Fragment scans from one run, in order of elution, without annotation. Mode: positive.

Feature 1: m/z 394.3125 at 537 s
100.073:22 128.103:20 130.157:27 137.042:27 149.022:23 165.979:24 167.991:49 184.183:17 184.890:24 199.961:44 226.211:18 240.237:17 310.318:22 392.388:100

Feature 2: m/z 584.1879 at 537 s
163.030:98 163.059:15 164.034:27 237.135:18 245.111:53 246.118:22 282.195:33 335.117:33 337.142:17 417.201:100 418.214:36 455.983:15 475.993:15 558.008:56

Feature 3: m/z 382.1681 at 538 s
165.977:21 166.983:21 199.964:100 200.967:9 201.960:11

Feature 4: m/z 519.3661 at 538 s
110.104:19 167.986:13 173.130:26 185.994:14 211.146:16 234.150:17 251.046:41 251.154:13 252.079:17 350.290:33 363.162:18 365.171:14 386.207:17 519.370:100

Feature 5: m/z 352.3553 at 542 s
167.992:52 168.995:5 169.988:4 170.991:5 215.143:5 231.132:5 255.138:6 268.121:5 270.279:5 283.244:5 298.302:6 308.200:6 350.195:4 352.356:100

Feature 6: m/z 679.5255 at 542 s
151.054:13 155.101:13 233.125:17 279.133:46 391.258:100 409.267:29 410.261:13 465.320:27 483.342:17 521.402:39 522.378:14 567.392:15 567.427:15 595.465:18

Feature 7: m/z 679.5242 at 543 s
201.086:12 279.130:25 279.177:12 336.189:15 391.260:100 392.263:34 409.266:26 437.338:25 483.345:15 512.177:12 521.395:28 522.409:13 595.472:17 613.465:12

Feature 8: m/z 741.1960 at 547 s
147.065:24 149.042:30 221.083:23 239.093:37 281.051:100 299.062:77 300.062:34 341.017:39 343.017:34 355.064:45 359.024:51 360.029:24 415.037:77 431.079:26

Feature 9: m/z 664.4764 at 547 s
123.113:16 257.225:34 260.123:23 278.138:32 303.222:27 380.211:29 396.231:25 440.233:18 492.341:28 508.347:17 552.355:62 553.353:29 622.030:25 664.485:100

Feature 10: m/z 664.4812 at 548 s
193.123:10 257.221:11 278.139:7 279.140:9 295.200:8 303.232:22 324.142:7 380.202:10 392.280:7 446.321:7 552.353:50 553.360:21 625.401:7 664.481:100

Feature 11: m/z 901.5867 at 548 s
219.215:4 263.092:5 295.135:4 339.104:4 346.103:4 369.269:5 372.273:4 384.282:4 388.288:5 782.590:4 795.087:4 842.541:4 899.627:5 901.583:100

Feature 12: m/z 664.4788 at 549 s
207.136:25 257.229:35 278.140:20 290.212:18 303.230:33 380.224:17 396.254:14 440.228:36 492.338:14 550.370:15 552.345:46 553.352:27 662.487:46 664.475:100

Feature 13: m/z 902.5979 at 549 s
127.145:51 154.086:49 181.106:53 193.047:42 314.170:93 379.160:45 421.254:46 469.338:49 477.256:43 499.309:45 814.529:74 842.589:100 843.585:57 900.583:88

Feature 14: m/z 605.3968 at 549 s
123.114:17 125.078:12 173.133:10 175.122:12 261.111:10 287.232:13 329.234:15 332.113:15 341.153:10 416.038:10 438.329:11 472.229:11 603.558:11 605.402:100

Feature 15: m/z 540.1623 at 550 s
141.072:10 151.032:14 167.993:10 169.139:6 221.014:16 251.200:6 258.123:7 282.283:15 291.097:100 292.099:29 373.176:75 374.184:17 375.174:7 538.539:10

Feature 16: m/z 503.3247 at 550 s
139.045:10 167.108:10 169.987:10 186.124:10 189.089:10 251.043:100 251.081:12 301.838:15 303.233:9 337.256:12 377.135:10 404.180:13 423.319:10 474.362:11

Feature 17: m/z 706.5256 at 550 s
95.088:9 306.133:9 327.073:15 370.145:13 436.282:11 453.214:9 482.271:24 541.358:9 563.496:14 563.534:10 579.348:10 579.383:16 594.399:30 706.523:100

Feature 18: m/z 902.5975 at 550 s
173.078:10 217.061:10 360.176:7 406.243:8 409.212:7 464.061:9 620.277:7 676.347:8 736.504:8 768.332:8 790.471:8 815.030:9 899.610:7 902.590:100

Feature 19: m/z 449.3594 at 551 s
122.031:76 128.060:47 149.022:100 149.038:93 149.131:51 151.144:70 167.991:47 205.111:64 223.125:48 224.082:52 306.127:49 367.289:59 381.090:54 447.353:47

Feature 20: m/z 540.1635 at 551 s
141.071:7 152.153:7 177.086:7 207.000:10 220.118:7 223.051:7 282.279:27 291.099:100 292.101:22 293.100:7 364.794:7 373.177:61 375.168:12 487.290:7

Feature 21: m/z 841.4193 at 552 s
107.044:23 149.057:14 163.067:8 163.109:9 219.175:10 362.173:10 365.136:8 563.223:100 564.227:31 619.282:28 621.276:10 675.357:19 711.247:8 783.897:10

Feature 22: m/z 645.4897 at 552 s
177.086:100 178.089:12 193.117:15 194.123:8 265.175:14 309.202:21 337.232:16 469.350:14

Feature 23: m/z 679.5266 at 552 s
279.131:32 280.140:34 297.144:22 335.192:85 353.201:59 363.261:25 391.257:100 392.251:37 409.275:30 465.330:73 521.384:25 595.471:45 676.352:24 677.399:25

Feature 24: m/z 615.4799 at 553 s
169.052:6 177.086:100 178.087:7 193.119:43 194.119:5 195.063:16 197.078:4 223.062:9 241.068:8 265.175:5 309.200:12 337.235:19 469.349:8

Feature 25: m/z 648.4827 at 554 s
177.085:100 188.104:20 190.122:82 193.119:67 265.178:21 286.141:80 304.158:21 332.141:18 337.235:27 378.226:59 379.233:21 469.348:19 490.347:23 646.264:30

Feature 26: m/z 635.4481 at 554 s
137.139:4 255.205:6 411.198:6 501.195:5 501.261:75 502.255:8 521.304:8 522.317:4 523.318:24 524.311:8 579.378:5 633.354:6 633.425:30 635.447:100

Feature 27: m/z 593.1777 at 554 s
167.999:4 203.135:7 314.063:14 315.070:6 356.116:14 357.108:4 370.129:13 426.190:100 427.199:17 428.192:17 591.415:6

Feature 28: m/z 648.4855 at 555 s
177.085:17 188.107:24 190.119:23 217.123:18 245.118:15 286.142:100 287.143:14 304.152:41 305.152:15 322.163:28 332.216:22 378.228:75 379.227:19 406.215:29

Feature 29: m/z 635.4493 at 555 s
95.083:5 109.097:6 185.130:8 283.198:5 336.010:6 409.196:5 501.260:33 502.279:12 521.312:41 523.318:21 524.392:5 633.341:6 633.436:52 635.451:100

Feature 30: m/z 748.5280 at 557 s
98.057:7 100.065:8 211.054:7 340.221:8 363.165:8 459.253:8 554.414:9 576.385:22 636.403:8 666.529:11 688.517:49 689.510:15 690.517:10 748.534:100

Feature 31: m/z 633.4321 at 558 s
105.060:7 167.989:7 287.002:5 293.156:5 313.209:6 353.222:5 409.180:14 411.181:5 447.236:5 521.305:32 522.312:9 523.322:9 630.445:6 633.435:100

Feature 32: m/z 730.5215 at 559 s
191.068:10 224.113:10 239.089:11 255.075:8 255.200:8 394.412:9 395.415:9 509.388:8 618.405:29 670.462:9 673.460:10 727.516:9 728.516:25 730.526:100

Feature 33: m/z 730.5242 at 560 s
163.080:14 169.048:14 237.073:28 239.089:22 294.130:47 295.134:17 391.291:24 417.303:15 418.300:14 477.316:41 589.522:24 727.490:17 728.523:23 730.531:100

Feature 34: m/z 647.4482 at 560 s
190.126:34 193.048:22 211.060:21 227.102:23 229.068:45 286.139:35 304.154:34 322.162:29 378.220:20 434.277:16 535.321:20 536.313:23 587.437:22 647.445:100

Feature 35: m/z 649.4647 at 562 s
195.067:5 211.063:6 213.078:21 222.160:5 263.126:4 286.136:4 425.222:8 535.306:5 535.324:6 537.338:20 538.346:7 589.443:7 647.445:19 649.465:100

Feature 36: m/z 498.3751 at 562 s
105.053:24 121.099:17 129.015:14 129.069:32 137.008:16 137.041:49 164.044:13 170.993:13 171.117:12 207.116:100 208.122:34 235.131:12 345.821:14 441.817:19

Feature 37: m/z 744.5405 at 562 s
95.089:7 109.102:9 239.091:8 308.286:9 355.069:7 487.313:8 576.473:10 632.418:31 632.453:16 633.414:8 740.659:8 741.495:14 742.540:30 744.544:100

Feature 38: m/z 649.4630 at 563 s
95.082:5 167.068:7 193.053:6 213.074:13 214.076:6 229.067:7 304.153:9 350.156:7 365.193:7 535.319:9 537.339:20 538.352:11 647.449:34 649.463:100

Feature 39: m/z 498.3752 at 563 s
117.068:21 121.064:14 128.057:16 129.069:75 130.068:31 135.025:28 137.041:91 147.119:20 167.991:25 171.021:16 207.116:100 241.102:25 374.382:15 495.399:32

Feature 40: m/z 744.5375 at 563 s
119.090:8 174.136:8 194.079:7 214.099:8 236.143:9 290.136:17 380.139:7 394.385:8 405.333:9 572.396:9 632.419:21 741.502:13 742.515:25 744.539:100

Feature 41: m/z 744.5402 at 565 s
234.151:4 251.096:5 305.171:6 308.152:22 460.268:5 572.388:7 630.418:3 632.408:9 633.428:5 684.513:22 685.520:8 741.514:7 742.516:20 744.544:100

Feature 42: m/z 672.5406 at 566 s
148.061:16 173.130:100 175.115:19 195.059:15 245.118:16 271.197:25 291.180:18 304.272:18 307.187:15 371.213:15 474.349:15 614.505:15 669.796:15 670.427:20

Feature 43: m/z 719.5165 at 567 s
216.146:19 234.149:21 244.131:27 262.143:54 280.152:18 290.136:21 308.147:100 453.202:38 453.226:36 497.268:26 593.366:21 593.389:22 594.398:25 719.512:57

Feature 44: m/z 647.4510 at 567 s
193.045:7 211.059:24 212.066:6 213.076:6 215.045:8 229.069:5 303.155:7 474.299:9 475.304:15 476.286:5 535.326:21 536.319:9 587.430:21 647.451:100

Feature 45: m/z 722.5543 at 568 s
216.136:23 218.148:12 244.129:25 251.087:51 262.142:53 263.143:13 272.129:21 280.154:28 290.137:21 308.148:100 309.150:28 327.075:14 719.529:18 720.519:17

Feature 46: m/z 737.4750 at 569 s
109.073:2 218.152:2 242.106:2 280.155:2 288.113:2 290.138:3 292.163:2 306.140:2 308.149:10 445.316:1 463.315:2 575.427:2 735.435:2 737.475:100

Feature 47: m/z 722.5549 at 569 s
234.150:20 235.153:12 244.137:21 245.137:12 251.088:40 262.140:39 272.133:12 280.154:23 288.129:12 290.138:30 308.147:100 327.079:22 593.368:11 719.514:13

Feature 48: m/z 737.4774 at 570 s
149.131:2 167.995:3 173.137:2 248.133:2 251.136:3 290.141:3 308.148:11 575.432:5 576.435:4 594.397:2 734.419:3 735.397:2 735.448:3 737.477:100

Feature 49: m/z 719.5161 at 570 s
173.125:32 234.149:21 241.195:17 244.138:21 262.141:42 290.135:19 308.148:100 327.073:19 327.226:36 345.182:24 453.215:37 467.227:19 593.373:19 719.509:32

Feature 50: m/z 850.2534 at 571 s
217.103:13 266.996:10 281.049:14 285.005:12 297.085:13 299.060:17 341.012:11 355.068:100 356.070:19 357.066:20 359.026:36 371.099:30 429.090:38 446.127:9

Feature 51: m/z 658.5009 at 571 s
388.243:4 414.232:5 417.294:5 432.233:14 433.225:4 434.253:14 435.255:6 544.359:20 545.363:7 546.371:17 547.381:13 548.383:4 656.486:50 658.503:100

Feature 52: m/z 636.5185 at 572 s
150.090:20 163.110:29 190.120:49 192.139:35 216.100:25 218.115:39 220.094:26 221.098:12 236.125:20 262.072:15 262.106:60 264.118:100 265.118:15 453.226:14

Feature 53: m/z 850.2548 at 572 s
217.102:92 223.061:37 224.059:33 225.040:43 267.002:24 281.053:50 299.056:36 355.073:100 356.064:69 357.065:46 359.027:28 371.103:57 372.100:27 429.090:36

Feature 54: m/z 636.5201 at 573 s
150.091:13 163.109:15 190.122:27 192.135:43 216.102:10 218.116:26 220.096:39 236.127:12 246.106:11 262.104:40 264.123:100 265.124:23 280.120:10 310.312:9

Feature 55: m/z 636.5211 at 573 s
163.112:14 190.119:17 191.122:8 192.135:37 218.117:15 236.104:5 236.128:24 262.103:7 264.121:100 265.124:23 282.130:13 327.076:5 453.222:13 579.360:6

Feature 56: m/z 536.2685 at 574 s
110.103:8 171.120:14 197.130:9 225.131:10 239.146:10 282.276:24 295.208:100 296.212:12 313.219:9 336.802:10 361.798:9 363.789:10 369.279:45 408.774:8

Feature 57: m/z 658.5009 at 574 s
351.225:1 416.233:2 434.250:5 435.259:2 545.373:2 546.380:29 547.377:8 656.480:3 658.507:100

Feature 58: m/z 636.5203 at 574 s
150.086:6 163.105:5 165.120:5 190.119:15 192.135:30 218.115:11 236.128:13 262.103:5 264.121:100 265.129:20 310.307:4 327.082:11 453.218:9 579.368:8

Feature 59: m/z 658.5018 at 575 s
416.238:2 417.235:2 434.205:2 434.252:16 435.250:3 439.301:2 544.356:6 546.374:33 547.383:14 547.479:2 548.371:3 549.415:2 656.479:4 658.500:100

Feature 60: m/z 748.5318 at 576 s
109.101:12 161.130:14 180.107:14 287.208:13 312.211:22 340.213:14 498.310:13 579.388:13 666.515:25 688.514:31 689.519:20 690.473:13 745.528:22 748.530:100

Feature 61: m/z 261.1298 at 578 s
111.089:9 125.088:10 167.070:11 175.120:10 179.997:5 205.035:13 217.121:10 228.858:8 261.127:100

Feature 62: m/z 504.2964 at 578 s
119.081:13 167.992:100 168.997:12 169.025:7 169.993:8 236.148:6 237.151:10 263.241:6 327.189:5 377.187:9 394.274:6 404.174:11 419.272:7 502.441:9

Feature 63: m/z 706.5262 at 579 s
177.080:27 178.090:14 193.118:34 216.135:12 265.177:57 266.177:17 336.212:12 337.232:19 436.262:20 438.281:17 493.332:12 550.406:22 594.386:18 706.518:100

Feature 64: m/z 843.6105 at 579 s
124.087:10 173.079:12 230.969:11 293.106:11 305.145:12 346.167:10 484.329:12 498.356:9 671.443:13 731.483:17 783.568:14 784.577:18 802.502:10 843.610:100

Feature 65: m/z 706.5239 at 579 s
111.107:8 177.086:100 193.119:12 239.230:7 265.177:44 337.237:18 338.228:18 362.194:8 425.326:10 497.385:7 550.412:19 593.404:7 594.407:15 706.517:30

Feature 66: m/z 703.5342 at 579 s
106.063:8 177.087:100 178.087:6 193.117:20 211.078:8 265.175:55 266.179:11 311.181:7 327.072:9 337.234:40 353.267:7 425.328:7 563.503:10 594.403:7

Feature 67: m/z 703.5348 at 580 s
177.088:100 178.095:19 193.117:60 249.142:14 265.175:32 281.201:12 337.231:32 425.337:18 448.331:12 497.364:8 548.402:11 550.403:8 563.483:13 617.398:8

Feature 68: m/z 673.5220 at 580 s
177.086:100 178.092:6 193.122:39 265.175:27 266.172:8 337.233:69 338.207:7 338.246:9 339.270:7 409.290:10 425.324:18 497.379:27 629.361:7 630.352:9

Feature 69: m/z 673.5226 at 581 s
177.087:100 178.090:14 193.117:36 194.120:5 265.172:19 337.235:33 338.238:7 425.325:7 497.377:11

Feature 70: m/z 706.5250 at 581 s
177.087:69 178.102:23 193.124:34 203.127:21 243.083:22 265.150:25 337.233:32 362.207:26 393.287:22 534.361:22 563.476:28 594.419:26 690.454:25 706.533:100

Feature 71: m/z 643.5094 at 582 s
177.085:100 178.086:6 193.117:31 195.126:4 337.230:23 338.230:5 353.255:10 497.374:5 498.361:5

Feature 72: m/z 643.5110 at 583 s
177.087:100 178.091:10 179.100:5 193.118:46 265.175:4 337.235:29 353.267:6 497.383:22 498.385:6

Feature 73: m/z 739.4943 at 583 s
223.094:5 265.098:5 267.088:5 309.132:7 315.098:5 370.994:5 396.246:5 511.272:6 567.319:6 623.390:5 652.584:5 669.396:5 679.460:7 739.488:100

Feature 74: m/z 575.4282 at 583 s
163.034:7 180.101:6 253.176:7 273.256:12 301.069:6 325.073:7 361.250:8 377.183:6 435.062:6 463.309:16 464.304:8 573.381:6 573.475:12 575.431:100

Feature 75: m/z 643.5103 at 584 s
131.042:4 177.084:100 178.084:23 193.118:50 337.236:22 497.376:13 498.367:8 640.417:4 641.290:4

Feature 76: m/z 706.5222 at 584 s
143.087:15 260.128:13 307.126:17 382.207:12 418.248:17 426.190:12 536.438:23 548.386:13 564.493:16 579.360:16 594.403:30 595.406:17 604.445:13 706.522:100

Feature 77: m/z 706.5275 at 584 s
119.076:13 136.110:13 179.185:11 316.192:13 482.271:14 535.407:21 535.442:21 550.422:18 563.502:21 564.515:20 594.393:32 596.413:14 653.046:12 706.528:100

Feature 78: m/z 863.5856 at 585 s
206.124:12 210.159:12 293.100:20 311.105:34 323.153:16 367.146:11 372.211:12 392.163:14 437.047:11 451.326:13 803.565:25 859.622:14 861.565:30 863.586:100

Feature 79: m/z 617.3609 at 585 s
219.173:100 220.177:15 321.113:11 333.111:15 336.111:11 338.103:8 351.127:18 351.169:9 352.131:12 475.176:12 477.977:14 539.997:16 558.020:7 617.356:8

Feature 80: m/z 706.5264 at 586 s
175.128:20 190.124:14 203.128:14 203.174:14 208.117:15 216.134:19 223.057:13 362.222:27 408.194:30 418.262:19 550.405:14 594.399:57 596.413:16 706.523:100

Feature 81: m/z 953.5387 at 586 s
163.111:42 205.117:19 415.170:27 563.231:100 564.229:38 619.290:55 620.307:26 675.358:54 676.366:29 677.358:12 711.292:11 729.280:15 731.418:42 732.409:16

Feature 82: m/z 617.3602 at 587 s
219.177:100 259.177:29 293.125:26 317.076:14 321.107:15 333.114:40 335.094:18 351.125:55 395.969:16 475.176:18 477.200:17 551.278:18 558.018:18 577.197:14

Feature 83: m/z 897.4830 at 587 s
149.055:19 163.106:13 205.124:11 219.174:14 415.170:11 416.183:13 472.252:12 563.227:100 564.226:12 619.287:49 620.302:16 675.360:38 676.359:13 711.297:9

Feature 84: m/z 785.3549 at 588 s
107.049:25 149.047:10 149.071:16 163.112:34 173.139:12 219.163:18 219.191:10 353.190:15 415.181:31 563.238:100 564.241:30 565.250:20 619.295:35 711.270:9

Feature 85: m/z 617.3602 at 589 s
125.081:7 203.138:8 219.171:100 220.173:29 273.087:10 291.115:12 333.116:20 336.094:14 336.119:15 345.193:8 351.125:25 475.200:8 493.188:11 540.005:13

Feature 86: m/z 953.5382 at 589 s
163.114:13 415.176:13 471.232:6 563.227:100 564.223:10 564.252:11 565.233:10 619.283:24 620.311:19 675.354:19 676.368:10 731.402:28 732.423:12 733.419:7

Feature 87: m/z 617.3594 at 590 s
121.066:7 163.119:7 205.119:6 219.175:100 220.183:9 333.125:13 335.110:5 336.125:8 345.138:5 351.126:30 400.110:7 475.173:7 477.255:6 569.298:8

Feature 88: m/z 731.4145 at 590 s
107.047:35 149.054:13 163.111:100 164.113:12 191.176:17 206.127:13 219.168:17 235.123:12 564.208:19 566.352:13 569.306:23 584.502:12 603.358:14 731.410:79

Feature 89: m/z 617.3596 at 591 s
107.967:9 219.174:100 220.176:29 289.108:8 333.112:23 336.128:8 337.128:9 351.122:40 395.968:6 399.361:7 475.185:7 478.002:9 540.016:14 577.202:9

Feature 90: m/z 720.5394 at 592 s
234.148:40 262.145:13 278.141:13 280.149:24 324.139:23 333.155:12 436.267:15 452.296:28 453.218:14 564.421:41 608.412:38 609.413:21 610.404:17 720.530:100

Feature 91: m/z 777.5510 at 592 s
108.019:17 219.065:13 265.064:15 267.089:23 288.152:14 579.345:21 593.373:21 665.424:24 717.551:18 719.515:18 720.539:18 773.516:16 775.530:49 777.551:100

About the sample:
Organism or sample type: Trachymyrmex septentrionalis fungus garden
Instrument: maXis
Preparation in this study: Fungus gardens extracted with dichloromethane:methanol 2:1; UltiMate 3000 UPLC, Kinetex C18 1.7 um 50x2.1 mm column, maXis Q-TOF, ESI positive.
Latitude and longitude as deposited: 34.39 N, 79.00 W
Method: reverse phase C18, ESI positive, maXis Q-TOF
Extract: dichloromethane-methanol 2:1
Material: fungus garden
Data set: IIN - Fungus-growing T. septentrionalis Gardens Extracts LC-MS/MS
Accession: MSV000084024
